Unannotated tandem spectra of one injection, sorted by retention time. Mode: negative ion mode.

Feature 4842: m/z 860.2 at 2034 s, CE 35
341.1 (0.042) 371.2 (0.048) 414.2 (0.054) 553.6 (0.108) 565.5 (0.075)
570.0 (0.102) 588.1 (0.278) 590.3 (0.248) 661.3 (0.053) 697.5 (1.000)
698.7 (0.132) 731.4 (0.192) 813.8 (0.052) 815.0 (0.092) 815.6 (0.091)
841.7 (0.215) 842.4 (0.082)

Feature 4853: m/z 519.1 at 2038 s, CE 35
181.0 (0.073) 195.1 (0.057) 357.1 (1.000) 445.5 (0.059) 461.4 (0.071)
475.3 (0.507) 483.1 (0.048) 501.2 (0.064)

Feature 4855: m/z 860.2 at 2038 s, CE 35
292.2 (0.238) 388.5 (0.177) 457.3 (0.109) 476.5 (0.083) 490.1 (0.084)
565.9 (0.095) 568.3 (0.142) 625.6 (0.094) 661.1 (0.115) 697.5 (1.000)
698.3 (0.828) 708.5 (0.104) 714.2 (0.152) 740.7 (0.182) 760.5 (0.162)
771.3 (0.283) 773.3 (0.096) 774.3 (0.136) 786.0 (0.225) 798.3 (0.077)
807.9 (0.194) 816.6 (0.142) 824.7 (0.088) 825.7 (0.311) 839.4 (0.259)
841.4 (0.958) 842.3 (0.529) 850.7 (0.212)

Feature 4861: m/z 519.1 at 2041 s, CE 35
181.2 (0.049) 357.3 (1.000) 461.2 (0.076) 475.2 (0.625) 501.3 (0.115)

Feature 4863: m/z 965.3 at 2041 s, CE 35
343.1 (0.258) 441.2 (0.057) 445.4 (0.249) 474.2 (0.123) 475.3 (1.000)
479.4 (0.071) 489.6 (0.104) 497.8 (0.059) 503.6 (0.051) 518.9 (0.504)
532.4 (0.250) 609.4 (0.175) 737.1 (0.089) 756.4 (0.154) 758.7 (0.101)
803.5 (0.215) 826.3 (0.055) 845.2 (0.268) 911.3 (0.059) 913.4 (0.133)
916.7 (0.117) 919.6 (0.130) 920.7 (0.088) 921.4 (0.079) 933.6 (0.334)
938.7 (0.315) 944.5 (0.354) 946.2 (0.082)

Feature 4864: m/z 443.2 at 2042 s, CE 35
129.0 (0.047) 131.0 (0.120) 143.0 (0.233) 161.0 (0.453) 179.1 (0.112)
189.2 (0.197) 195.1 (0.056) 201.3 (0.069) 219.1 (0.300) 237.2 (1.000)
263.2 (0.092) 281.2 (0.590) 323.2 (0.086) 355.2 (0.233) 381.1 (0.109)
397.3 (0.078) 399.4 (0.125) 425.2 (0.253)

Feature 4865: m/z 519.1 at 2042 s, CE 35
181.5 (0.050) 353.9 (0.043) 357.2 (0.392) 358.3 (1.000) 368.5 (0.044)
390.6 (0.069) 391.5 (0.098) 447.3 (0.059) 457.4 (0.045) 459.7 (0.044)
462.6 (0.048) 475.3 (0.184) 476.3 (0.773) 496.8 (0.052) 502.5 (0.101)

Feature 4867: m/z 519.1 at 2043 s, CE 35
181.0 (0.073) 343.3 (0.054) 357.2 (1.000) 401.3 (0.051) 445.3 (0.053)
461.4 (0.181) 475.2 (0.433) 483.2 (0.060) 501.2 (0.095)

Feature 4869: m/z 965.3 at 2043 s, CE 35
445.4 (0.096) 455.3 (0.076) 475.1 (1.000) 508.0 (0.051) 517.3 (0.047)
518.9 (0.131) 803.5 (0.104) 806.7 (0.040) 845.9 (0.067) 920.2 (0.123)
942.4 (0.124) 946.2 (0.115) 947.1 (0.053) 949.1 (0.052)

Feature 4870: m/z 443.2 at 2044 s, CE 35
143.0 (0.121) 149.0 (0.097) 150.9 (0.086) 161.0 (0.761) 163.9 (0.067)
179.1 (0.155) 189.1 (0.297) 219.1 (0.842) 229.3 (0.056) 237.3 (1.000)
245.3 (0.109) 255.2 (0.059) 263.2 (0.160) 280.2 (0.095) 281.3 (0.352)
293.1 (0.045) 297.2 (0.076) 307.3 (0.083) 314.2 (0.050) 321.3 (0.073)
355.1 (0.097) 357.5 (0.067) 367.2 (0.064) 381.1 (0.253) 399.1 (0.287)
407.3 (0.148) 408.3 (0.057) 425.3 (0.782)

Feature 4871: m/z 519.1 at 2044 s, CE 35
168.3 (0.069) 182.4 (0.042) 195.0 (0.067) 237.1 (0.043) 254.2 (0.067)
300.1 (0.084) 337.2 (0.101) 340.4 (0.135) 341.4 (0.071) 357.1 (0.223)
358.3 (1.000) 399.3 (0.068) 446.4 (0.101) 461.3 (0.160) 462.2 (0.153)
468.3 (0.040) 476.3 (0.729) 484.0 (0.043) 502.5 (0.278)

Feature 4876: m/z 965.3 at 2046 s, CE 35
396.1 (0.088) 432.3 (0.042) 443.4 (0.122) 445.2 (0.138) 475.3 (1.000)
519.1 (0.532) 519.8 (0.124) 531.5 (0.060) 538.5 (0.187) 576.2 (0.087)
620.2 (0.094) 727.4 (0.135) 744.2 (0.106) 849.5 (0.068) 867.0 (0.120)
884.3 (0.042) 902.5 (0.068) 920.4 (0.123) 921.4 (0.100)

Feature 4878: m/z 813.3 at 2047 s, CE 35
271.2 (0.055) 351.3 (0.057) 445.2 (1.000) 451.3 (0.049) 627.6 (0.052)
632.6 (0.058) 753.4 (0.107) 777.2 (0.052) 794.4 (0.112) 795.3 (0.386)

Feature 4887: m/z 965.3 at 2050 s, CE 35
334.1 (0.070) 433.4 (0.115) 443.6 (0.292) 444.5 (0.142) 445.5 (0.831)
448.3 (0.104) 474.7 (0.632) 475.3 (1.000) 496.2 (0.073) 497.2 (0.059)
506.4 (0.103) 518.9 (0.833) 591.3 (0.134) 629.4 (0.150) 631.0 (0.081)
713.5 (0.066) 769.5 (0.060) 787.6 (0.105) 802.3 (0.094) 803.6 (0.120)
811.6 (0.298) 833.5 (0.065) 837.9 (0.113) 843.2 (0.060) 919.0 (0.061)
920.4 (0.410) 929.8 (0.096) 946.4 (0.219)

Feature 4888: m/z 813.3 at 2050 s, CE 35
286.4 (0.068) 367.1 (0.148) 383.3 (0.087) 445.3 (1.000) 549.1 (0.156)
555.5 (0.057) 570.3 (0.091) 605.8 (0.157) 609.3 (0.057) 638.1 (0.066)
651.6 (0.076) 675.4 (0.059) 679.6 (0.140) 725.3 (0.116) 751.0 (0.046)
751.6 (0.066) 767.2 (0.113) 768.2 (0.058) 769.3 (0.112) 776.5 (0.046)
777.8 (0.202) 782.3 (0.142) 794.4 (0.822) 795.3 (0.817) 796.6 (0.068)

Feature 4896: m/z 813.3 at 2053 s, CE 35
309.1 (0.048) 323.3 (0.059) 365.9 (0.080) 367.1 (0.084) 370.8 (0.055)
426.3 (0.071) 427.5 (0.043) 445.3 (1.000) 454.4 (0.106) 488.9 (0.046)
499.0 (0.067) 519.2 (0.055) 539.4 (0.090) 568.4 (0.111) 605.2 (0.283)
637.3 (0.121) 651.4 (0.142) 725.5 (0.054) 732.8 (0.067) 741.5 (0.103)
752.5 (0.157) 753.3 (0.098) 769.3 (0.102) 780.9 (0.162) 782.6 (0.060)
791.5 (0.070) 795.4 (0.633)

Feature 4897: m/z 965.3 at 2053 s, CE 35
271.1 (0.114) 339.3 (0.086) 445.4 (0.207) 451.3 (0.098) 475.3 (1.000)
506.4 (0.060) 518.3 (0.073) 519.1 (0.255) 750.6 (0.135) 769.4 (0.076)
832.7 (0.081) 848.5 (0.164) 878.5 (0.501) 920.2 (0.060) 921.3 (0.109)
924.2 (0.075)

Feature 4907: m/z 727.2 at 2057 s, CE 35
565.3 (1.000)

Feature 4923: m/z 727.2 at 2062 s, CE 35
565.3 (1.000)

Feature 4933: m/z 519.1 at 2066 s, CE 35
158.9 (0.067) 180.2 (0.056) 181.2 (0.053) 193.0 (0.064) 205.0 (0.126)
221.3 (0.110) 285.3 (0.116) 306.1 (0.313) 311.2 (0.053) 343.1 (0.117)
357.3 (0.538) 361.2 (0.063) 363.3 (0.086) 381.3 (0.071) 398.2 (0.095)
423.2 (0.114) 432.2 (0.068) 435.5 (0.101) 449.3 (0.117) 457.2 (0.061)
467.3 (0.428) 473.5 (0.060) 475.3 (0.867) 481.2 (0.076) 483.1 (0.064)
485.0 (0.125) 501.2 (1.000) 505.0 (0.094)

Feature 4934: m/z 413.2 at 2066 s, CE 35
367.2 (1.000)

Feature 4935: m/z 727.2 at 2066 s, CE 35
565.3 (1.000)

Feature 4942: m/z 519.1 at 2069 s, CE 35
165.9 (0.075) 181.2 (0.068) 183.1 (0.042) 193.0 (0.041) 213.2 (0.047)
221.3 (0.047) 277.3 (0.075) 306.3 (0.090) 323.2 (0.060) 337.3 (0.051)
343.4 (0.115) 355.3 (0.050) 357.3 (0.362) 359.4 (0.096) 390.3 (0.042)
435.4 (0.042) 437.4 (0.047) 459.2 (0.095) 461.3 (0.045) 467.3 (0.292)
473.3 (0.086) 475.2 (0.335) 481.3 (0.089) 485.3 (0.143) 488.2 (0.092)
501.2 (1.000)

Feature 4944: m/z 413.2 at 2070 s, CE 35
265.3 (0.048) 367.3 (1.000)

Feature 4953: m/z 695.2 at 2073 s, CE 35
271.1 (0.041) 533.2 (0.093) 649.3 (0.759) 651.3 (1.000) 659.3 (0.052)
675.9 (0.044) 677.2 (0.048) 680.0 (0.050) 685.9 (0.049)

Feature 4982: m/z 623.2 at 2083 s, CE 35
299.1 (0.136) 323.1 (0.128) 347.1 (0.241) 447.1 (0.060) 461.1 (0.381)
485.2 (1.000) 537.1 (0.057) 577.4 (0.086) 579.2 (0.133) 593.5 (0.108)
605.4 (0.098)

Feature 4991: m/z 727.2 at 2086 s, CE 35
565.2 (1.000)

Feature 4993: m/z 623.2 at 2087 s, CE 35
221.0 (0.063) 323.2 (0.153) 324.1 (0.043) 347.2 (0.333) 348.3 (0.042)
411.2 (0.062) 461.2 (0.409) 462.2 (0.079) 485.2 (1.000) 486.2 (0.051)
505.3 (0.040) 533.4 (0.054) 536.9 (0.044) 577.4 (0.110) 578.6 (0.090)
579.3 (0.094) 589.8 (0.058) 593.6 (0.072) 605.2 (0.063)

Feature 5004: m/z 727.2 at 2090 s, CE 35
565.3 (1.000)

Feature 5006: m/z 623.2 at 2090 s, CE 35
249.2 (0.059) 323.1 (0.177) 347.3 (0.332) 460.2 (0.056) 461.2 (0.262)
485.2 (1.000) 486.2 (0.055) 505.4 (0.048) 535.2 (0.087) 577.4 (0.174)
579.3 (0.173) 593.4 (0.063) 605.3 (0.085) 613.9 (0.052)

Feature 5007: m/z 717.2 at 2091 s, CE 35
281.9 (0.070) 299.1 (0.130) 311.0 (0.141) 417.2 (0.299) 455.4 (0.059)
471.5 (0.103) 529.7 (0.127) 537.2 (0.435) 538.4 (0.330) 548.4 (0.245)
553.3 (0.074) 554.8 (0.270) 563.2 (0.099) 573.2 (0.198) 595.0 (0.192)
596.4 (0.097) 597.6 (0.223) 621.2 (0.061) 623.1 (0.070) 627.1 (0.147)
659.5 (0.170) 664.5 (0.073) 671.5 (0.106) 673.3 (1.000) 680.3 (0.283)
681.5 (0.459) 698.4 (0.955) 699.3 (0.355)

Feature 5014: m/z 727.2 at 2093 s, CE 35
565.3 (1.000)

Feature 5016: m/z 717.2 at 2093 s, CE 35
284.8 (0.117) 286.8 (0.152) 297.3 (0.206) 299.2 (0.167) 301.3 (0.128)
339.3 (0.244) 362.3 (0.121) 379.2 (0.244) 394.3 (0.158) 413.5 (0.152)
417.1 (0.335) 460.1 (0.168) 516.9 (0.241) 551.9 (0.138) 575.3 (0.187)
577.3 (0.186) 627.3 (0.225) 628.2 (0.214) 650.3 (0.222) 651.3 (0.152)
673.2 (0.717) 680.6 (0.169) 682.3 (0.233) 686.4 (0.169) 687.7 (0.129)
696.0 (0.337) 698.3 (0.505) 699.5 (1.000)

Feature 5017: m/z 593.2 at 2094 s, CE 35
302.0 (0.053) 337.4 (0.186) 346.3 (0.069) 359.3 (0.079) 383.0 (0.073)
385.4 (0.060) 414.4 (0.059) 416.3 (0.047) 421.6 (0.061) 435.5 (0.059)
436.5 (0.088) 449.3 (0.075) 461.5 (0.041) 469.2 (0.072) 473.2 (0.299)
489.5 (0.132) 506.2 (0.073) 521.3 (0.087) 533.2 (0.133) 547.3 (1.000)
549.4 (0.284) 572.4 (0.061) 575.4 (0.111) 584.1 (0.134)

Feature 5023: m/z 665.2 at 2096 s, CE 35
315.2 (0.054) 341.1 (0.093) 459.3 (0.185) 477.4 (0.061) 485.2 (0.062)
503.4 (1.000) 505.4 (0.271) 521.2 (0.143) 575.4 (0.060) 621.4 (0.092)

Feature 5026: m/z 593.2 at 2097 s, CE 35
339.5 (0.042) 353.2 (0.105) 391.0 (0.097) 417.4 (0.160) 433.3 (0.060)
434.3 (0.059) 452.3 (0.108) 461.6 (0.105) 469.4 (0.058) 473.2 (0.069)
533.7 (0.085) 547.3 (1.000) 549.5 (0.129) 573.5 (0.081) 574.5 (0.047)
575.3 (0.212)

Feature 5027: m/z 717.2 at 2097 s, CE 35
235.7 (0.074) 249.1 (0.155) 272.1 (0.152) 299.0 (0.153) 335.3 (0.183)
408.4 (0.143) 417.2 (0.135) 432.2 (0.089) 466.4 (0.132) 484.2 (0.088)
492.2 (0.235) 493.4 (0.109) 554.6 (0.119) 555.3 (0.096) 584.1 (0.254)
597.6 (0.116) 600.2 (0.230) 630.1 (0.087) 630.8 (0.146) 633.6 (0.310)
645.4 (0.105) 656.7 (0.185) 663.3 (0.133) 673.2 (1.000) 680.1 (0.179)
695.5 (0.152) 698.4 (0.745) 699.5 (0.221)

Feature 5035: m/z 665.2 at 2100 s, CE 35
315.3 (0.087) 341.3 (0.066) 459.3 (0.158) 477.4 (0.071) 485.3 (0.041)
503.3 (1.000) 505.4 (0.214) 521.4 (0.148) 575.4 (0.043) 621.3 (0.100)

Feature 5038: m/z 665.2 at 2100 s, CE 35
221.1 (0.042) 341.3 (0.069) 342.3 (0.070) 460.2 (0.064) 478.4 (0.053)
486.4 (0.051) 503.4 (0.374) 504.3 (1.000) 505.4 (0.408) 506.3 (0.197)
507.4 (0.061) 522.3 (0.136) 622.4 (0.097) 623.4 (0.044)

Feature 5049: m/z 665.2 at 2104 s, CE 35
315.1 (0.055) 341.2 (0.056) 459.4 (0.135) 477.2 (0.091) 485.2 (0.047)
503.4 (1.000) 505.4 (0.196) 521.4 (0.145) 575.4 (0.047) 621.3 (0.135)
647.3 (0.040)

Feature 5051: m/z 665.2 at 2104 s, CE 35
222.1 (0.048) 341.3 (0.080) 342.3 (0.057) 459.3 (0.047) 460.3 (0.065)
461.4 (0.051) 486.2 (0.076) 503.3 (0.379) 504.3 (1.000) 505.3 (0.560)
506.3 (0.278) 507.4 (0.103) 521.3 (0.075) 522.3 (0.158) 523.4 (0.048)
622.3 (0.124) 623.4 (0.084)

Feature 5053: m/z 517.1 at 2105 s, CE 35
193.1 (0.217) 337.2 (0.729) 355.1 (1.000) 413.3 (0.062) 473.3 (0.404)
499.2 (0.050)

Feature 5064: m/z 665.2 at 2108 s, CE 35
316.3 (0.043) 341.2 (0.050) 342.2 (0.072) 460.4 (0.070) 461.3 (0.070)
479.3 (0.055) 486.2 (0.042) 503.3 (0.402) 504.3 (1.000) 505.3 (0.702)
506.3 (0.189) 507.3 (0.119) 521.5 (0.068) 522.4 (0.173) 523.3 (0.050)
622.1 (0.103) 623.3 (0.091) 649.2 (0.049)

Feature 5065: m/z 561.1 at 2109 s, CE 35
517.2 (1.000)

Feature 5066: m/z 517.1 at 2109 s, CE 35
193.0 (0.326) 215.2 (0.040) 235.1 (0.073) 299.3 (0.050) 323.4 (0.048)
337.1 (0.805) 355.2 (1.000) 413.2 (0.210) 457.3 (0.129) 471.1 (0.111)
473.3 (0.711) 481.2 (0.123) 499.2 (0.197)

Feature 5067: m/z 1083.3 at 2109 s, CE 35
689.3 (0.523) 747.6 (0.886) 967.4 (0.347) 982.8 (0.679) 987.8 (1.000)
997.5 (0.441) 1039.0 (0.715) 1039.8 (0.691) 1061.5 (0.375) 1063.2 (0.216)

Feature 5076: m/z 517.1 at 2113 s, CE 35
193.0 (0.307) 281.1 (0.043) 323.1 (0.044) 337.2 (1.000) 355.1 (0.888)
413.3 (0.267) 431.2 (0.050) 457.3 (0.110) 471.2 (0.183) 473.3 (0.970)
481.1 (0.149) 499.2 (0.174)

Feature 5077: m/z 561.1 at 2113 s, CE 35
517.3 (1.000)

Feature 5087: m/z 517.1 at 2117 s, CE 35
193.0 (0.089) 281.2 (0.074) 337.2 (0.292) 355.2 (0.330) 413.3 (0.101)
452.3 (0.043) 457.3 (0.045) 471.2 (0.083) 473.2 (1.000) 481.3 (0.113)
499.2 (0.303)

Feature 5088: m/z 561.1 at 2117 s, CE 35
517.3 (1.000) 543.4 (0.062)

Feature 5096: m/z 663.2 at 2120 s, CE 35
199.3 (0.130) 201.0 (0.631) 215.2 (0.163) 219.1 (0.193) 221.1 (0.280)
231.2 (0.189) 243.2 (0.174) 285.1 (0.202) 305.0 (0.365) 321.2 (0.141)
322.9 (0.251) 339.1 (0.490) 381.1 (1.000) 399.2 (0.317) 403.2 (0.144)
421.0 (0.136) 423.2 (0.341) 441.4 (0.180) 465.1 (0.249) 483.4 (0.362)
485.1 (0.265) 530.3 (0.152) 531.2 (0.138) 543.4 (0.117) 585.4 (0.258)
619.2 (0.752) 644.8 (0.150) 645.4 (0.547)

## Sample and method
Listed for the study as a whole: Petroselinum crispum, blank sample
Mass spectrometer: LTQ-FT (Thermo Fisher Scientific)
This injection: cultivar: Paramount; tissue: root; organism: Petroselinum crispum; treatment: cultivation shelf grown
Data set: LC-MS analysis of parsley
Repository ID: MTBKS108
